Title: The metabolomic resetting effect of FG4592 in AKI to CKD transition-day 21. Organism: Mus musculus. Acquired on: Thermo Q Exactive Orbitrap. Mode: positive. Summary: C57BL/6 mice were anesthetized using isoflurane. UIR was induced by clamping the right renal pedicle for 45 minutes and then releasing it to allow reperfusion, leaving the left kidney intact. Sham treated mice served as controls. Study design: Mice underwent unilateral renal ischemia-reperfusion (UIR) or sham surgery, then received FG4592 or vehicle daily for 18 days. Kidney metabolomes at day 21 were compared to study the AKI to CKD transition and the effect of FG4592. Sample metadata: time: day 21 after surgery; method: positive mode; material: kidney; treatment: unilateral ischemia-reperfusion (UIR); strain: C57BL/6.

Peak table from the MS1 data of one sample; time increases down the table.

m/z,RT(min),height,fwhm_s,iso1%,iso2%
393.2,11.56,3.7e5,15,21,-
304.3,11.56,3.6e5,6,-,-
144.1,11.58,1.1e6,9,-,-
151.1,11.58,5.4e5,14,-,-
158.1,11.58,5.1e5,52,-,-
128.1,11.58,3.0e5,6,-,-
132.1,11.61,3.0e6,18,7,-
102.1,11.61,2.2e6,8,-,-
205.1,11.61,2.2e6,8,-,-
391.3,11.61,8.1e5,32,-,-
130.1,11.61,6.7e5,12,-,-
129.1,11.61,4.5e5,5,-,-
141.1,11.61,4.4e5,9,-,-
156.1,11.61,4.0e5,17,-,-
271.1,11.61,3.4e5,5,-,-
100.1,11.61,2.9e5,89,-,-
297.3,11.63,3.2e5,26,-,-
125.1,11.63,2.6e5,82,-,-
171.1,11.66,2.4e6,11,10,-
301.1,11.66,8.0e5,59,-,-
194.1,11.66,7.0e5,26,15,-
193.1,11.66,4.1e5,12,-,-
274.2,11.66,3.3e5,5,-,-
158.1,11.66,2.7e5,6,-,-
114.1,11.69,4.7e5,43,-,-
111.1,11.69,4.5e5,36,-,-
206.1,11.69,3.3e5,15,-,-
100.1,11.69,2.5e5,99,-,-
155.0,11.71,2.8e6,6,18,-
144.1,11.71,2.7e6,7,10,-
382.2,11.71,1.0e6,9,-,-
324.2,11.71,6.7e5,7,-,-
110.1,11.71,2.3e5,38,-,-
116.1,11.74,1.8e6,7,-,-
198.2,11.74,9.3e5,6,-,-
129.1,11.74,4.8e5,10,-,-
282.2,11.74,3.0e5,6,-,-
130.2,11.74,2.1e5,14,-,-
806.4,11.76,5.2e5,6,-,-
107.1,11.76,4.7e5,6,-,-
